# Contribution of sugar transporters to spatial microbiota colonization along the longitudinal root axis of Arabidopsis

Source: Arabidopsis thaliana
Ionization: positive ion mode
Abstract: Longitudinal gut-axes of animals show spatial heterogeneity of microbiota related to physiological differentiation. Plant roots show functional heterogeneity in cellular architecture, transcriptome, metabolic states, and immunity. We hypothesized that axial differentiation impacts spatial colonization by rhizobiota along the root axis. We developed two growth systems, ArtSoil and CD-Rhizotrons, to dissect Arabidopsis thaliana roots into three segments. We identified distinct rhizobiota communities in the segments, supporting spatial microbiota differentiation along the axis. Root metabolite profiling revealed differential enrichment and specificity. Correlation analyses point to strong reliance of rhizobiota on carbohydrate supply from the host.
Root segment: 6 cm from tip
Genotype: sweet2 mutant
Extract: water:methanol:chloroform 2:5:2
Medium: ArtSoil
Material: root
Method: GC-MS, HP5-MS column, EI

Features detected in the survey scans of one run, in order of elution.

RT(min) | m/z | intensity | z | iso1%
19.13 | 265.0 | 1.8e3 | - | -
19.13 | 295.0 | 6.0e3 | 1 | 30
19.13 | 503.1 | 5.6e3 | 1 | 51
19.13 | 430.1 | 5.3e3 | - | -
19.13 | 267.0 | 3.8e3 | - | -
19.13 | 431.1 | 3.6e3 | 1 | 32
19.13 | 369.1 | 2.7e3 | - | -
19.13 | 326.9 | 2.5e3 | - | -
19.13 | 401.0 | 2.1e3 | - | -
19.13 | 505.1 | 2.0e3 | 1 | 33
19.13 | 342.9 | 1.7e3 | - | -
19.13 | 324.9 | 1.7e3 | 1 | 37
19.26 | 217.1 | 7.3e3 | - | -
19.26 | 204.1 | 5.3e3 | - | -
19.26 | 218.1 | 2.1e3 | - | -
19.27 | 361.1 | 1.6e3 | - | -
19.34 | 371.3 | 3.9e3 | 1 | 26
19.37 | 96.0 | 2.7e3 | - | -
19.45 | 299.0 | 1.9e3 | - | -
19.46 | 361.1 | 2.6e3 | - | -
19.46 | 267.0 | 2.5e3 | - | -
19.51 | 221.0 | 2.8e3 | - | -
19.51 | 187.1 | 2.1e3 | - | -
19.51 | 246.1 | 4.1e3 | 1 | 28
19.51 | 232.1 | 3.3e3 | - | -
19.51 | 219.0 | 1.8e3 | - | -
19.51 | 355.1 | 1.7e3 | - | -
19.51 | 186.1 | 1.4e4 | - | -
19.51 | 218.1 | 4.7e3 | - | -
19.51 | 128.0 | 2.1e3 | - | -
19.51 | 345.1 | 1.8e3 | - | -
19.58 | 117.0 | 4.8e3 | - | -
19.58 | 132.0 | 2.5e3 | - | -
19.59 | 397.3 | 2.8e3 | 1 | 33
19.59 | 145.0 | 1.8e3 | - | -
19.59 | 271.0 | 1.5e3 | 1 | 27
19.59 | 289.1 | 2.1e3 | 1 | 30
19.59 | 169.0 | 1.7e3 | - | -
19.60 | 217.1 | 9.6e3 | - | -
19.60 | 361.1 | 6.2e3 | 1 | 32
19.60 | 437.2 | 2.4e3 | 1 | 47
19.66 | 205.0 | 2.0e3 | - | -
19.67 | 204.1 | 6.7e3 | - | -
19.69 | 192.9 | 1.6e3 | - | -
19.77 | 129.0 | 9.8e3 | - | -
19.77 | 201.0 | 1.8e3 | - | -
19.77 | 130.0 | 2.1e3 | - | -
19.96 | 102.1 | 1.3e4 | - | -
19.96 | 109.0 | 1.3e4 | 1 | 13
19.96 | 153.0 | 1.0e4 | - | -
19.96 | 111.0 | 5.0e3 | - | -
19.96 | 97.0 | 4.3e3 | - | -
19.96 | 88.0 | 3.9e3 | - | -
19.96 | 174.0 | 3.3e3 | - | -
19.96 | 287.1 | 2.6e3 | - | -
19.96 | 268.0 | 2.3e3 | - | -
19.96 | 214.0 | 1.7e3 | - | -
19.96 | 68.0 | 1.6e3 | - | -
19.96 | 173.0 | 1.4e4 | - | -
19.96 | 81.0 | 1.4e4 | - | -
19.96 | 303.1 | 1.4e4 | - | -
19.96 | 175.0 | 1.3e4 | 1 | 22
19.96 | 113.1 | 1.3e4 | - | -
19.96 | 255.1 | 1.3e4 | - | -
19.96 | 141.0 | 1.3e4 | - | -
19.96 | 116.0 | 1.2e4 | - | -
19.96 | 89.0 | 1.2e4 | - | -
19.96 | 201.1 | 1.2e4 | - | -
19.96 | 115.0 | 1.1e4 | - | -
19.96 | 156.1 | 1.0e4 | - | -
19.96 | 242.1 | 9.9e3 | - | -
19.96 | 161.1 | 9.5e3 | - | -
19.96 | 304.1 | 9.4e3 | - | -
19.96 | 181.0 | 9.4e3 | - | -
19.96 | 139.0 | 9.0e3 | - | -
19.96 | 202.1 | 8.5e3 | - | -
19.96 | 464.3 | 8.1e3 | - | -
19.96 | 234.1 | 8.0e3 | - | -
19.96 | 187.1 | 8.0e3 | - | -
19.96 | 275.1 | 7.0e3 | 1 | 22
19.96 | 335.1 | 6.9e3 | 1 | 29
19.96 | 277.1 | 6.6e3 | - | -
19.96 | 374.2 | 6.5e3 | - | -
19.96 | 359.1 | 6.2e3 | - | -
19.96 | 167.0 | 6.1e3 | - | -
19.96 | 99.0 | 6.1e3 | - | -
19.96 | 296.1 | 5.6e3 | - | -
19.96 | 256.1 | 5.6e3 | - | -
19.96 | 467.2 | 5.6e3 | 1 | 50
19.96 | 85.0 | 5.5e3 | - | -
19.96 | 154.1 | 4.4e3 | - | -
19.96 | 290.1 | 4.2e3 | - | -
19.96 | 239.0 | 4.0e3 | - | -
19.96 | 67.0 | 3.6e3 | - | -
19.96 | 71.1 | 3.6e3 | - | -
19.96 | 140.0 | 3.4e3 | - | -
19.96 | 375.1 | 3.3e3 | - | -
19.96 | 297.0 | 3.3e3 | 1 | 26
19.96 | 481.3 | 3.3e3 | 1 | 45
19.96 | 182.0 | 3.2e3 | - | -
19.96 | 310.1 | 3.1e3 | - | -
19.96 | 61.0 | 2.8e3 | - | -
19.96 | 378.1 | 2.8e3 | - | -
19.96 | 466.2 | 2.7e3 | - | -
19.96 | 381.1 | 2.6e3 | 1 | 37
19.96 | 405.1 | 2.6e3 | - | -
19.96 | 344.1 | 2.5e3 | - | -
19.96 | 329.0 | 2.4e3 | - | -
19.96 | 160.0 | 2.4e3 | - | -
19.96 | 449.2 | 2.3e3 | - | -
19.96 | 315.1 | 2.3e3 | - | -
19.96 | 417.1 | 2.2e3 | - | -
19.96 | 211.0 | 2.2e3 | - | -
19.96 | 162.0 | 2.1e3 | - | -
19.96 | 100.0 | 2.0e3 | - | -
19.96 | 82.1 | 1.9e3 | - | -
19.96 | 311.0 | 1.7e3 | - | -
19.96 | 376.1 | 1.7e3 | - | -
19.96 | 113.0 | 1.4e4 | - | -
19.96 | 127.0 | 1.3e4 | - | -
19.96 | 318.2 | 1.1e4 | - | -
19.96 | 265.1 | 9.5e3 | 1 | 27
19.96 | 463.2 | 8.3e3 | - | -
19.96 | 267.0 | 7.2e3 | - | -
19.96 | 151.0 | 7.2e3 | - | -
19.96 | 373.2 | 6.4e3 | - | -
19.96 | 263.1 | 6.3e3 | 1 | 25
19.96 | 185.0 | 6.2e3 | 1 | 22
19.96 | 228.1 | 5.7e3 | - | -
19.96 | 87.0 | 5.7e3 | - | -
19.96 | 279.1 | 5.6e3 | - | -
19.96 | 343.1 | 5.4e3 | - | -
19.96 | 327.0 | 5.0e3 | 1 | 31
19.96 | 83.0 | 4.9e3 | - | -
19.96 | 377.1 | 4.7e3 | - | -
19.96 | 278.1 | 4.3e3 | - | -
19.96 | 465.2 | 4.0e3 | - | -
19.96 | 114.0 | 3.9e3 | - | -
19.96 | 235.0 | 3.9e3 | 1 | 28
19.96 | 379.1 | 2.9e3 | 1 | 38
19.96 | 269.0 | 2.9e3 | - | -
19.96 | 393.2 | 2.9e3 | 1 | 40
19.96 | 213.0 | 2.8e3 | - | -
19.96 | 125.0 | 2.5e3 | - | -
19.96 | 421.1 | 2.3e3 | - | -
19.96 | 285.0 | 2.2e3 | 1 | 28
19.96 | 288.1 | 2.1e3 | - | -
19.96 | 195.0 | 2.1e3 | - | -
19.96 | 126.0 | 2.0e3 | - | -
19.96 | 399.0 | 2.0e3 | - | -
19.96 | 90.0 | 1.8e3 | - | -
19.96 | 225.0 | 1.7e3 | - | -
19.97 | 431.1 | 1.2e4 | 1 | 35
19.97 | 341.0 | 1.2e4 | 1 | 34
19.97 | 289.1 | 1.2e4 | - | -
19.97 | 503.1 | 9.2e3 | - | -
19.97 | 369.1 | 7.7e3 | 1 | 35
19.97 | 433.2 | 5.9e3 | 1 | 32
19.97 | 415.0 | 5.2e3 | 1 | 44
19.97 | 401.0 | 4.8e3 | 1 | 39
19.97 | 505.1 | 3.4e3 | 1 | 33
19.97 | 324.9 | 3.1e3 | - | -
19.97 | 339.0 | 2.2e3 | - | -
19.97 | 460.9 | 2.0e3 | - | -
19.97 | 475.0 | 1.9e3 | 1 | 46
19.97 | 280.1 | 1.8e3 | - | -
19.97 | 489.0 | 1.8e3 | 1 | 45
19.97 | 504.1 | 5.0e3 | - | -
19.97 | 403.0 | 2.0e3 | 1 | 37
19.97 | 330.0 | 1.8e3 | - | -
19.98 | 197.0 | 5.5e3 | 1 | 18
20.01 | 284.1 | 2.9e3 | - | -
20.01 | 83.1 | 3.8e3 | - | -
20.01 | 111.1 | 3.6e3 | - | -
20.01 | 70.0 | 2.4e3 | - | -
20.01 | 139.0 | 2.2e3 | - | -
20.01 | 82.0 | 1.9e3 | - | -
20.01 | 123.0 | 1.8e3 | - | -
20.02 | 201.1 | 8.4e3 | - | -
20.02 | 313.2 | 5.6e3 | 1 | 31
20.02 | 329.2 | 4.6e3 | 1 | 29
20.02 | 213.1 | 3.7e3 | 1 | 23
20.02 | 95.0 | 3.0e3 | - | -
20.02 | 98.0 | 3.0e3 | - | -
20.02 | 112.0 | 1.9e3 | - | -
20.02 | 172.0 | 1.8e3 | - | -
20.02 | 84.0 | 2.0e3 | - | -
20.02 | 297.2 | 1.9e3 | - | -
20.02 | 417.1 | 1.8e3 | 1 | 39
20.10 | 159.0 | 3.9e3 | - | -
20.10 | 143.0 | 3.8e3 | - | -
20.10 | 139.1 | 3.0e3 | - | -
20.10 | 113.1 | 3.0e3 | - | -
20.10 | 123.0 | 2.0e3 | - | -
20.10 | 131.0 | 1.1e4 | - | -
20.10 | 213.1 | 4.8e3 | 1 | 22
20.10 | 98.0 | 3.7e3 | - | -
20.10 | 70.1 | 3.1e3 | - | -
20.10 | 84.0 | 2.8e3 | - | -
20.10 | 172.0 | 2.5e3 | - | -
20.10 | 170.0 | 2.4e3 | - | -
20.10 | 215.1 | 2.3e3 | - | -
20.10 | 171.0 | 2.0e3 | - | -
20.11 | 201.1 | 1.0e4 | 1 | 18
20.11 | 117.0 | 8.3e3 | 1 | 13
20.11 | 313.2 | 8.1e3 | 1 | 32
20.11 | 83.1 | 5.4e3 | - | -
20.11 | 97.1 | 4.8e3 | - | -
20.11 | 145.0 | 4.4e3 | - | -
20.11 | 247.1 | 4.3e3 | 1 | 22
20.11 | 85.1 | 4.1e3 | - | -
20.11 | 132.0 | 3.8e3 | - | -
20.11 | 95.0 | 3.6e3 | - | -
20.11 | 231.1 | 3.2e3 | - | -
20.11 | 173.0 | 3.0e3 | - | -
20.11 | 81.0 | 2.9e3 | - | -
20.11 | 229.1 | 2.8e3 | - | -
20.11 | 109.1 | 2.8e3 | - | -
20.11 | 246.1 | 2.7e3 | - | -
20.11 | 99.0 | 2.5e3 | - | -
20.11 | 228.1 | 2.2e3 | - | -
20.11 | 469.4 | 2.2e3 | 1 | 40
20.11 | 329.3 | 7.5e3 | 1 | 24
20.11 | 205.1 | 6.1e3 | - | -
20.11 | 71.1 | 5.2e3 | - | -
20.11 | 169.0 | 4.6e3 | - | -
20.11 | 112.1 | 3.5e3 | - | -
20.11 | 82.0 | 2.6e3 | - | -
20.11 | 91.0 | 2.5e3 | - | -
20.11 | 297.2 | 2.4e3 | - | -
20.11 | 137.0 | 1.7e3 | - | -
20.11 | 129.0 | 9.7e3 | - | -
20.11 | 111.1 | 6.5e3 | - | -
20.11 | 185.1 | 5.3e3 | 1 | 23
20.11 | 157.0 | 3.5e3 | - | -
20.11 | 206.1 | 2.5e3 | - | -
20.11 | 386.2 | 2.3e3 | 1 | 40
20.11 | 296.1 | 2.2e3 | - | -
20.11 | 367.3 | 2.1e3 | 1 | 22
20.11 | 116.0 | 1.8e3 | - | -
20.11 | 156.1 | 3.4e3 | - | -
20.11 | 421.1 | 3.4e3 | 1 | 30
20.11 | 319.1 | 2.2e3 | - | -
20.12 | 332.1 | 1.6e3 | - | -
20.16 | 314.1 | 1.7e3 | - | -
20.33 | 221.0 | 3.6e3 | 1 | 21
20.33 | 295.0 | 1.5e3 | - | -
20.51 | 361.1 | 3.1e3 | 1 | 37
20.52 | 242.0 | 2.9e3 | - | -
20.52 | 314.1 | 2.0e3 | - | -
20.53 | 156.0 | 1.6e3 | - | -
20.54 | 451.1 | 2.3e3 | 1 | 43
20.54 | 348.1 | 2.1e3 | 1 | 36
20.57 | 297.2 | 2.6e3 | 1 | 32
20.57 | 112.1 | 1.1e4 | - | -
20.57 | 70.1 | 9.9e3 | - | -
20.57 | 71.1 | 8.6e3 | - | -
20.57 | 113.1 | 6.2e3 | 1 | 13
20.57 | 84.1 | 4.4e3 | - | -
20.57 | 97.0 | 3.6e3 | - | -
20.57 | 139.1 | 3.2e3 | - | -
20.57 | 166.0 | 2.6e3 | - | -
20.57 | 158.0 | 2.3e3 | - | -
20.57 | 157.0 | 1.9e3 | - | -
20.57 | 121.0 | 1.9e3 | - | -
20.57 | 82.0 | 1.8e3 | - | -
20.57 | 111.0 | 1.8e3 | - | -
20.57 | 315.2 | 1.7e3 | - | -
20.57 | 202.0 | 1.6e3 | - | -
20.58 | 83.1 | 5.9e3 | - | -
20.58 | 98.1 | 4.0e3 | - | -
20.58 | 143.0 | 3.9e3 | - | -
20.58 | 203.1 | 3.1e3 | - | -
20.58 | 101.0 | 1.8e3 | - | -
20.58 | 268.0 | 1.6e3 | - | -
20.58 | 125.0 | 2.0e3 | - | -
20.58 | 204.1 | 5.6e3 | - | -
20.58 | 169.0 | 3.5e3 | - | -
20.58 | 243.1 | 2.8e3 | - | -
20.58 | 319.1 | 2.1e3 | - | -
20.58 | 161.0 | 2.0e3 | - | -
20.58 | 271.0 | 3.2e3 | 1 | 28
20.58 | 116.0 | 1.8e3 | - | -
20.59 | 117.0 | 5.6e3 | - | -
20.66 | 189.0 | 2.4e3 | - | -
20.66 | 245.1 | 2.1e3 | - | -
20.67 | 169.0 | 3.5e3 | - | -
20.67 | 494.3 | 2.6e3 | 1 | 40
20.67 | 319.1 | 2.1e3 | - | -
20.67 | 451.2 | 1.8e3 | 1 | 43
20.67 | 89.0 | 1.8e3 | - | -
20.67 | 160.0 | 1.7e3 | - | -
20.67 | 271.1 | 3.3e3 | 1 | 26
20.67 | 243.0 | 2.7e3 | - | -
20.67 | 333.1 | 2.6e3 | - | -
20.67 | 305.1 | 2.4e3 | - | -
20.67 | 143.0 | 2.1e3 | - | -
20.71 | 145.0 | 3.0e3 | - | -
20.71 | 361.2 | 6.8e3 | 1 | 38
20.71 | 132.0 | 3.6e3 | - | -
20.71 | 160.0 | 1.8e3 | - | -
20.72 | 117.0 | 7.0e3 | 1 | 17
20.72 | 129.0 | 5.0e3 | - | -
20.72 | 425.4 | 3.9e3 | 1 | 34
20.73 | 265.0 | 3.3e3 | - | -
20.74 | 370.1 | 3.0e3 | - | -
20.74 | 416.0 | 2.4e3 | - | -
20.74 | 269.0 | 2.3e3 | - | -
20.74 | 371.0 | 1.9e3 | 1 | 32
20.74 | 503.1 | 1.5e4 | 1 | 53
20.74 | 341.0 | 1.3e4 | 1 | 32
20.74 | 267.0 | 7.5e3 | 1 | 31
20.74 | 369.1 | 6.6e3 | - | -
20.74 | 505.1 | 5.1e3 | 1 | 40
20.74 | 415.1 | 4.9e3 | - | -
20.74 | 325.0 | 3.1e3 | 1 | 32
20.74 | 339.0 | 2.5e3 | 1 | 35
20.74 | 399.0 | 2.2e3 | - | -
20.74 | 460.9 | 2.1e3 | 1 | 29
20.74 | 402.9 | 1.9e3 | 1 | 33
20.74 | 489.0 | 1.9e3 | 1 | 44
20.74 | 326.9 | 6.2e3 | 1 | 31
20.74 | 400.9 | 4.8e3 | 1 | 34
20.74 | 279.0 | 2.7e3 | - | -
20.74 | 475.0 | 1.9e3 | 1 | 43
20.74 | 417.0 | 1.9e3 | 1 | 41
20.85 | 204.1 | 7.5e3 | - | -
20.85 | 361.1 | 6.1e3 | 1 | 32
20.85 | 284.1 | 1.6e3 | - | -
20.93 | 169.1 | 4.0e3 | 1 | 21
20.93 | 315.1 | 3.1e3 | 1 | 30
20.93 | 243.0 | 2.3e3 | - | -
20.93 | 361.2 | 9.5e3 | 1 | 34
20.93 | 196.0 | 2.5e3 | - | -
20.94 | 271.1 | 2.2e3 | - | -
20.98 | 451.0 | 1.7e3 | - | -
21.00 | 361.1 | 3.5e3 | 1 | 37
21.04 | 204.1 | 7.5e3 | - | -
21.04 | 197.0 | 2.1e3 | - | -
21.04 | 257.0 | 1.6e3 | - | -
21.05 | 169.0 | 4.8e3 | 1 | 20
21.05 | 315.1 | 3.8e3 | - | -
21.05 | 352.1 | 2.6e3 | 1 | 30
21.05 | 300.0 | 1.7e3 | - | -
21.05 | 243.0 | 1.6e3 | - | -
21.05 | 241.0 | 1.6e3 | - | -
21.05 | 299.0 | 4.8e3 | - | -
21.11 | 295.1 | 1.9e3 | 1 | 31
21.11 | 70.0 | 3.0e3 | - | -
21.11 | 84.0 | 3.0e3 | - | -
21.12 | 341.2 | 8.7e3 | 1 | 31
21.12 | 129.0 | 7.4e3 | - | -
21.12 | 111.1 | 7.1e3 | - | -
21.12 | 117.0 | 6.4e3 | - | -
21.12 | 97.1 | 6.3e3 | - | -
21.12 | 71.1 | 6.1e3 | - | -
21.12 | 83.1 | 6.0e3 | - | -
21.12 | 247.2 | 5.6e3 | 1 | 22
21.12 | 85.1 | 4.2e3 | - | -
21.12 | 98.1 | 4.0e3 | - | -
21.12 | 159.0 | 3.7e3 | 1 | 14
21.12 | 132.0 | 3.5e3 | - | -
21.12 | 109.1 | 3.3e3 | - | -
21.12 | 112.1 | 3.0e3 | - | -
21.12 | 113.0 | 2.8e3 | - | -
21.12 | 215.1 | 2.5e3 | - | -
21.12 | 266.1 | 2.2e3 | - | -
21.12 | 170.1 | 2.1e3 | - | -
21.12 | 172.0 | 2.0e3 | - | -
21.12 | 154.1 | 2.0e3 | - | -
21.12 | 231.1 | 1.8e3 | - | -
21.12 | 288.1 | 1.7e3 | 1 | 28
21.12 | 228.1 | 1.7e3 | - | -
21.12 | 395.3 | 1.6e3 | 1 | 34
21.12 | 146.1 | 1.5e3 | - | -
21.12 | 201.1 | 1.2e4 | 1 | 20
21.12 | 357.3 | 6.6e3 | 1 | 29
21.12 | 213.1 | 5.6e3 | 1 | 22
21.12 | 145.1 | 4.5e3 | - | -
21.12 | 95.1 | 4.2e3 | - | -
21.12 | 143.0 | 3.8e3 | 1 | 16
21.12 | 139.0 | 3.7e3 | - | -
21.12 | 82.0 | 2.9e3 | - | -
21.12 | 156.0 | 2.8e3 | - | -
21.12 | 229.1 | 2.6e3 | - | -
21.12 | 157.0 | 2.5e3 | - | -
21.12 | 99.0 | 2.5e3 | - | -
21.12 | 123.0 | 2.5e3 | - | -
21.12 | 246.1 | 2.3e3 | - | -
21.12 | 185.1 | 1.9e3 | - | -
21.12 | 173.0 | 1.9e3 | - | -
21.12 | 138.1 | 1.7e3 | - | -
21.12 | 125.0 | 1.7e3 | - | -
21.12 | 325.2 | 2.7e3 | - | -
21.12 | 497.4 | 2.1e3 | 1 | 37
21.16 | 361.1 | 1.7e3 | - | -
21.19 | 98.1 | 6.0e3 | - | -
21.19 | 201.1 | 1.4e4 | 1 | 19
21.19 | 341.2 | 1.3e4 | 1 | 28
21.19 | 117.0 | 8.8e3 | 1 | 17
